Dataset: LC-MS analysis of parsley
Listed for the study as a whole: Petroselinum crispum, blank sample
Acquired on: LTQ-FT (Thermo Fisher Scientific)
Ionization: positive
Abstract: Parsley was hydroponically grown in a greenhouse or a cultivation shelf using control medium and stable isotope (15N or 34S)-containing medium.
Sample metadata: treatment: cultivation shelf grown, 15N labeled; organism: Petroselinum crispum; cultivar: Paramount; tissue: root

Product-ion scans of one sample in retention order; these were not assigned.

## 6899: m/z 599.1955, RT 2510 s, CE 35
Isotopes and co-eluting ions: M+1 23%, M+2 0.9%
563.2211: 100
581.1544: 88
461.2336: 22
545.2289: 10
527.1628: 10
479.0697: 7
485.1951: 5
515.0522: 4
431.1902: 2
419.2717: 2

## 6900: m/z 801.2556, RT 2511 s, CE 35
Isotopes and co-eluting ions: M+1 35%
765.0666: 100
559.2429: 39
311.1821: 38
323.2538: 30
734.9995: 28
764.3538: 20
541.1536: 16
279.1920: 14
325.3080: 7
341.2330: 6
523.4381: 6
589.3151: 6
783.4274: 6
251.2083: 5
671.5466: 5
670.4040: 4
766.5262: 4
765.8994: 3

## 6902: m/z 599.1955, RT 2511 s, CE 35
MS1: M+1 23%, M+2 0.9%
563.2252: 100
581.1855: 98
461.2269: 17
564.2783: 10
479.1639: 9
582.2384: 9
527.2908: 8
545.2407: 7
515.1168: 4
485.2416: 4

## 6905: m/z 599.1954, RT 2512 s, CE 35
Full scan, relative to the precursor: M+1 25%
563.2247: 100
581.1313: 84
461.1932: 23
527.1511: 13
545.2454: 10
479.1421: 9
485.3005: 6
515.1864: 6
431.2976: 3
419.1729: 3

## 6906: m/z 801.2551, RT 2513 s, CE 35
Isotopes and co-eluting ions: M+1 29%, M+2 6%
765.1271: 100
559.2899: 44
311.1606: 39
323.2448: 26
735.2115: 19
764.2672: 16
325.2381: 12
541.2802: 11
341.2832: 8
340.6778: 7
279.1460: 6
523.3010: 6
766.1714: 6
589.1891: 4
247.1922: 3
529.3641: 3
560.2714: 3
335.1682: 3

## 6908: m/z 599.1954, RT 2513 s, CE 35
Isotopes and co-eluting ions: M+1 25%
581.1671: 100
563.2625: 96
461.1805: 20
582.2599: 10
564.2949: 9
479.1328: 9
527.2548: 8
545.1735: 8
515.1422: 4
485.2737: 3
462.1696: 2

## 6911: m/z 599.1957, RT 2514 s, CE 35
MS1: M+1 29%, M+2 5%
563.2163: 100
581.2295: 89
461.1812: 22
527.1408: 11
479.2034: 11
545.2514: 10
515.1633: 7
485.2944: 6
443.2654: 2

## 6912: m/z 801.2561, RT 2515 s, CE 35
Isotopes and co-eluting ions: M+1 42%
765.0825: 100
559.2678: 47
311.2583: 41
735.1041: 32
541.3108: 25
323.1649: 22
341.0187: 18
523.1157: 14
764.4102: 14
325.2951: 10
279.2576: 8
766.2097: 6
589.1042: 6
251.1050: 4
783.4913: 4
291.2208: 4
717.1997: 4
736.1095: 3

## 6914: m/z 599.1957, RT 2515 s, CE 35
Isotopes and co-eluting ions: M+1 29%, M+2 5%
581.1960: 100
563.2076: 83
461.1913: 19
564.3034: 18
582.2951: 15
479.0760: 10
527.2271: 9
545.2994: 8
515.2355: 5
485.3004: 4
462.3315: 3
546.3730: 2
528.2698: 2

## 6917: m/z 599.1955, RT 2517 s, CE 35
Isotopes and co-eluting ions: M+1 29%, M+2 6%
563.2162: 100
581.1428: 79
461.1748: 19
527.1873: 12
545.2631: 12
485.1524: 8
479.2420: 7
515.1496: 4
431.1735: 3

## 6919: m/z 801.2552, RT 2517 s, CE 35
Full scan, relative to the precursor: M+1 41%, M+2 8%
765.0828: 100
559.2396: 45
311.2417: 35
323.1724: 28
735.1667: 23
541.2816: 20
340.9938: 13
523.1827: 10
325.2514: 8
764.1917: 7
279.2801: 6
766.2394: 5
401.0913: 5
783.2867: 5
291.2237: 4
739.9286: 4
671.3290: 4
589.2934: 3

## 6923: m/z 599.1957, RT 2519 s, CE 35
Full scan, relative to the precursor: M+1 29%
563.2120: 100
581.1264: 93
461.1969: 24
527.1860: 14
479.0829: 12
545.2610: 9
485.2328: 8
371.3508: 4
515.1530: 3
383.2057: 3
443.3483: 3
419.1898: 2

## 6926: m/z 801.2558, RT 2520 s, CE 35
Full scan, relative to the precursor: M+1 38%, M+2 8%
765.1407: 100
311.1006: 51
559.2310: 51
735.1543: 25
323.2427: 23
764.4769: 19
340.9066: 17
541.2481: 13
523.3076: 10
279.2378: 7
589.2048: 7
680.4810: 5
671.3896: 5
766.2855: 5
265.1273: 5
325.0697: 4
669.8936: 4
389.3841: 4

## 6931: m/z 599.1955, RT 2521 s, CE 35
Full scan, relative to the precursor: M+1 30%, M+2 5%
563.3265: 100
581.1133: 83
461.1633: 16
527.2931: 9
485.2968: 7
545.3577: 7
515.1315: 7
479.0829: 7
482.5140: 2
431.2396: 2
556.1664: 2
419.4183: 2
509.2636: 2

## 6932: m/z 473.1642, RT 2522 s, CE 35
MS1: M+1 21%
265.1575: 100
429.2820: 51
427.3029: 48
321.0229: 33
426.6978: 21
455.3070: 21
251.1504: 15
260.9105: 14
387.0796: 10
413.0442: 9
311.1760: 8
369.1353: 7
454.3694: 7
221.0539: 5
283.1843: 5
464.1249: 5
218.9763: 5
325.2147: 5

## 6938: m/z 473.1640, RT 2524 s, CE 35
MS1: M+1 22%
265.1521: 100
427.2914: 49
429.2491: 48
251.1859: 45
455.3655: 29
426.6590: 27
320.9367: 19
387.1482: 19
413.2290: 18
260.9871: 15
454.7302: 8
219.0681: 8
221.1185: 7
369.0984: 6
463.5379: 6
242.9833: 5
311.1975: 5
191.1972: 5

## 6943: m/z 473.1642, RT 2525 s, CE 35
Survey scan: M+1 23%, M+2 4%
265.1926: 100
427.0833: 59
251.1065: 52
429.2380: 34
320.9395: 23
455.2779: 21
413.0660: 17
387.1850: 12
260.9832: 12
221.0888: 10
454.5282: 7
437.2870: 6
428.2554: 6
311.1959: 5
464.4913: 4
441.8508: 4
207.0451: 4
368.9414: 4

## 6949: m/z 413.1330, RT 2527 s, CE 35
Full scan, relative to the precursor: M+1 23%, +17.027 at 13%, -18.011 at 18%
395.2157: 100
351.2726: 6
377.1441: 4

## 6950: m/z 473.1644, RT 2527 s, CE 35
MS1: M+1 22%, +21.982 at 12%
251.1315: 100
265.1009: 85
455.3441: 40
427.4309: 34
429.1984: 34
426.7791: 23
454.5037: 21
413.1559: 19
321.0302: 15
387.1989: 11
311.2057: 9
369.2070: 7
261.0181: 7
453.3449: 5
299.3039: 5
224.1377: 5
457.0485: 5
441.4127: 4

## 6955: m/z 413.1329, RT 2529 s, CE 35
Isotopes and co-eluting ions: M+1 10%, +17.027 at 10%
395.2196: 100
351.2360: 7
377.3286: 3

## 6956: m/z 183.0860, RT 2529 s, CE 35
164.9904: 100
146.9776: 57
129.0452: 11
141.9730: 8
110.9974: 4
69.0364: 4
99.0117: 3
123.1142: 3

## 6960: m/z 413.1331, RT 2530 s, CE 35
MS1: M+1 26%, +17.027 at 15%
395.1991: 100
351.3008: 6
377.2336: 4

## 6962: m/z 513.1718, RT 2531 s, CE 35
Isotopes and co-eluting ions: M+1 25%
333.1107: 100
334.1255: 12
495.3204: 6
494.4349: 3
315.1609: 2
350.9982: 2

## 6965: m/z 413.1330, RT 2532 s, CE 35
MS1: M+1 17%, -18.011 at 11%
395.2190: 100
351.2866: 5
377.2793: 3

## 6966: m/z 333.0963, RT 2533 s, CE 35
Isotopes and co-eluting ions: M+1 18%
154.9765: 100
315.0872: 49
161.0882: 14
195.0553: 13
177.0645: 12
126.9808: 10
283.0916: 8
139.0468: 6
179.1230: 3
193.0734: 3

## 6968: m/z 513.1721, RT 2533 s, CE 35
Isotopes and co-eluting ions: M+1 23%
333.1060: 100
334.2457: 8
494.6961: 5
495.4287: 2
315.2492: 2
350.8549: 2
154.9475: 2

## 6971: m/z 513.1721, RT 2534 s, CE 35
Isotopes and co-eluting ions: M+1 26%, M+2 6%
333.1039: 100
334.2341: 9
495.2911: 4
494.4426: 4
315.1584: 2

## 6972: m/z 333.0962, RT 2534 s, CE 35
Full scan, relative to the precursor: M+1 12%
154.9863: 100
315.1188: 52
161.0320: 14
195.0407: 14
177.0126: 13
127.0632: 11
283.1772: 9
139.0766: 5
179.0841: 3
193.0102: 3

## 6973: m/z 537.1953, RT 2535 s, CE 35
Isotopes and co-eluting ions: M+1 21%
329.2948: 100
519.3708: 89
491.0437: 79
397.2809: 31
528.7112: 26
403.1976: 22
407.4995: 17
527.8091: 16
375.1240: 15
331.1965: 15
309.3439: 13
289.3022: 11
396.3187: 11
317.0666: 11
472.1039: 11
461.5167: 10
379.1690: 10
496.1950: 10

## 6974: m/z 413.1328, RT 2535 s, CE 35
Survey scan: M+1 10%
395.2004: 100
351.2480: 5
377.1520: 4

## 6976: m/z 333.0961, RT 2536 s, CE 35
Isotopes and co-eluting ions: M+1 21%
154.9951: 100
315.0657: 55
160.9697: 15
195.0939: 15
177.0047: 15
127.0505: 9
283.1479: 9
138.9677: 6
178.9787: 4

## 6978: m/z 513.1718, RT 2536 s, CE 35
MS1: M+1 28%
333.1650: 100
334.2296: 9
494.4158: 3
495.3135: 2

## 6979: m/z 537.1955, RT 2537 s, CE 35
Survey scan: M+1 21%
329.1694: 100
519.2444: 53
491.0211: 27
493.4056: 17
343.2778: 12
519.8597: 10
353.3215: 9
489.9470: 9
431.2949: 9
225.0745: 9
501.4006: 9
471.6969: 9
407.0006: 9
523.5000: 8
507.0410: 8
379.1914: 8
361.2607: 8
528.4161: 7

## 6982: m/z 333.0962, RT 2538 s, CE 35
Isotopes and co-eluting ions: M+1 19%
154.9718: 100
315.0978: 51
161.0081: 15
177.0185: 12
195.1015: 12
126.9914: 10
283.0793: 9
139.0321: 4
179.1136: 3
193.0774: 2
297.1906: 2

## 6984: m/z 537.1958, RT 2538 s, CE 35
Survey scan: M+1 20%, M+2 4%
329.2573: 100
491.0908: 47
519.4289: 46
518.5546: 20
462.7147: 13
397.2123: 12
493.5415: 10
528.0812: 10
463.3802: 9
317.2080: 9
357.0507: 9
393.2551: 8
501.3113: 7
477.2933: 7
506.0779: 7
313.1480: 6
496.3148: 6
375.2715: 5

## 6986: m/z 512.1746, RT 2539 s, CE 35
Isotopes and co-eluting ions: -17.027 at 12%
333.1312: 100
315.1642: 3
465.9419: 2

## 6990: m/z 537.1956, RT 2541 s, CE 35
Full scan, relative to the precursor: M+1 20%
329.2432: 100
491.1815: 64
519.4399: 60
501.2531: 10
518.2697: 8
507.7365: 7
324.0778: 6
496.1442: 6
517.1130: 6
406.3773: 6
307.1945: 6
493.4080: 6
421.1596: 5
489.3251: 5
407.1213: 5
410.0399: 5
505.0663: 5
361.2893: 5

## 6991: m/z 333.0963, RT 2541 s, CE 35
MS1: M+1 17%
155.0053: 100
315.0791: 50
161.0164: 17
195.0102: 14
177.0424: 12
126.9545: 11
283.1848: 8
139.0154: 5
193.0140: 2
179.1250: 2

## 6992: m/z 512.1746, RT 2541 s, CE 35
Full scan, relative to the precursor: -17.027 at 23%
333.1141: 100
494.4468: 4
315.1260: 3
155.0650: 3

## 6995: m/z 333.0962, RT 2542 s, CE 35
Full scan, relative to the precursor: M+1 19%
154.9914: 100
315.1292: 54
161.0507: 15
195.1106: 14
177.0861: 13
127.0499: 11
283.0903: 8
139.0645: 5
179.1203: 3

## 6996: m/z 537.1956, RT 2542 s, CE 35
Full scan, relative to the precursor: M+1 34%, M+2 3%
329.2392: 100
519.3928: 39
491.0524: 24
518.7598: 12
317.2062: 11
397.2767: 11
493.4186: 9
225.0640: 7
356.2842: 7
375.3335: 5
404.4205: 5
424.0514: 5
352.4161: 5
460.9858: 5
527.8925: 5
492.2063: 4
389.2190: 4
405.1304: 4

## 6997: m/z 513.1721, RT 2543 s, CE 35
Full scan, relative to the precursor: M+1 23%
333.1288: 100
334.1341: 8
351.0005: 3
495.0469: 2
155.0479: 2

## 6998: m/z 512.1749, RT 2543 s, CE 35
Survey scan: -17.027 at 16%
333.1095: 100
315.2639: 3
494.4731: 3
155.0792: 3
350.1522: 2

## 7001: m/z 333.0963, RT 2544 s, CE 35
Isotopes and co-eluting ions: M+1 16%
154.9482: 100
315.1224: 55
161.0122: 16
177.0515: 15
195.1221: 15
126.9572: 11
283.1544: 11
139.0500: 5
179.0998: 3
193.0603: 3
297.1968: 3

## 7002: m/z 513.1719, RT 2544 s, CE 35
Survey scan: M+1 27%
333.1612: 100
334.1814: 11
495.2061: 4
351.1119: 4
155.0165: 3
494.4575: 2

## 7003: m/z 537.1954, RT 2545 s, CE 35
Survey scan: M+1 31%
519.2374: 100
329.2156: 80
491.0401: 47
493.3868: 35
501.1672: 23
407.2735: 16
518.2889: 14
387.1410: 13
405.3192: 12
389.3481: 12
435.4890: 12
397.3403: 11
495.8680: 11
410.8454: 11
529.0104: 10
331.3085: 9
299.2314: 9
357.3902: 9

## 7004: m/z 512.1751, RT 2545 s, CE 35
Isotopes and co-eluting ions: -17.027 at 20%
333.1738: 100
494.3365: 4
155.0128: 2
315.1720: 2
459.1216: 2

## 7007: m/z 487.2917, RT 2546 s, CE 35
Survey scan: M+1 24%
469.4568: 100
451.4200: 12
468.5224: 8
423.4638: 5
425.4147: 2
407.4583: 2

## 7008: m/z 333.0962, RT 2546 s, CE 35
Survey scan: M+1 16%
155.0128: 100
315.1736: 56
195.0397: 14
161.0373: 13
177.1209: 12
126.9543: 11
283.1342: 9
139.0770: 5
179.1238: 3
193.1268: 3
297.1233: 3

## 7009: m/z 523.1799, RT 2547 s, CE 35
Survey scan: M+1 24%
315.0577: 100
477.1629: 39
505.2889: 22
283.1774: 19
419.2455: 12
504.3370: 10
479.3536: 8
485.2967: 5
468.3889: 5
487.3497: 5
476.5550: 5
361.3702: 4
486.3601: 4
374.0594: 4
307.3423: 3
401.3608: 3
289.2718: 3
425.3568: 2

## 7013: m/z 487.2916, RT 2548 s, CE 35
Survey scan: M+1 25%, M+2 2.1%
469.4440: 100
451.3796: 13
423.4433: 6
425.3935: 2
407.4003: 2

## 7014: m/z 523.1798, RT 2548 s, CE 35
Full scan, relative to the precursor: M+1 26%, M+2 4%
315.1663: 100
477.2361: 31
505.1702: 26
476.4455: 17
504.2905: 13
283.2132: 12
479.2762: 8
508.4267: 6
372.7324: 5
373.4521: 5
513.9658: 5
343.3847: 4
431.2191: 4
297.1868: 4
469.4958: 4
441.2156: 4
369.3986: 3
371.8924: 3

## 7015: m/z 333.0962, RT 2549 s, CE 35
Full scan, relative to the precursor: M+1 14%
155.0318: 100
315.1049: 57
161.0044: 16
195.0303: 13
177.0162: 13
127.0511: 12
283.0886: 8
139.0759: 4
193.1131: 3
179.0946: 3
297.0676: 2

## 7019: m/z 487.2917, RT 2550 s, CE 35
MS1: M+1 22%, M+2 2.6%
469.4517: 100
451.4373: 12
468.5486: 8
423.4835: 5
425.4049: 2
407.3292: 2
369.3179: 2

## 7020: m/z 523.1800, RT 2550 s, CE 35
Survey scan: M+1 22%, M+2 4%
315.2448: 100
477.0618: 50
505.2473: 24
504.1801: 12
283.0715: 11
405.6748: 10
361.2458: 8
479.2825: 6
423.0311: 6
505.9190: 6
443.2214: 5
487.2736: 5
343.0952: 4
321.0526: 4
475.9036: 4
419.4162: 4
251.1954: 4
486.5318: 4

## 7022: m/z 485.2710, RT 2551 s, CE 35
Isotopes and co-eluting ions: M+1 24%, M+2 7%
467.4406: 100
466.7490: 25
335.2237: 22
397.2117: 19
468.5088: 12
353.2740: 9
449.3581: 9
439.4094: 8
323.2394: 8
333.2352: 8
391.2996: 8
463.7467: 6
476.0720: 6
317.1076: 6
441.2641: 5
237.2148: 5
419.3246: 5
457.4652: 5

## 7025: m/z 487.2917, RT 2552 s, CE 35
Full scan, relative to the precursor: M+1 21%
469.4657: 100
451.4076: 13
423.4000: 6
425.4298: 3
369.3646: 2
407.3532: 2

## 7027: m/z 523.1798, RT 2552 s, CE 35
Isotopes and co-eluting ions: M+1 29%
315.2168: 100
505.3024: 24
477.1462: 20
476.1730: 17
419.2872: 10
504.3450: 9
283.1039: 8
501.3498: 8
514.6715: 7
495.2308: 6
314.1058: 6
393.4296: 6
487.3480: 5
493.1782: 5
372.2155: 5
309.1735: 4
479.5113: 4
374.2778: 4

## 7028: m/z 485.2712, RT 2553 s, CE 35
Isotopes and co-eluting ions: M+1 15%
467.3424: 100
335.2100: 24
468.3829: 20
397.4506: 17
323.2032: 16
449.2651: 11
353.3108: 7
466.3622: 7
391.3666: 7
439.3396: 6
454.1410: 5
441.3816: 5
440.2491: 4
336.8243: 4
317.2778: 3
355.3075: 3
381.2533: 3
379.3897: 3

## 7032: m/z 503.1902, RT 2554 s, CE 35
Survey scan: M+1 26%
323.1943: 100
311.2446: 43
341.1248: 22
485.2882: 15
161.0434: 10
175.1199: 10
291.1842: 8
217.1708: 5
371.2582: 4
415.3730: 4
179.0605: 4
187.0628: 3
279.1533: 2
295.2763: 2
494.3598: 2
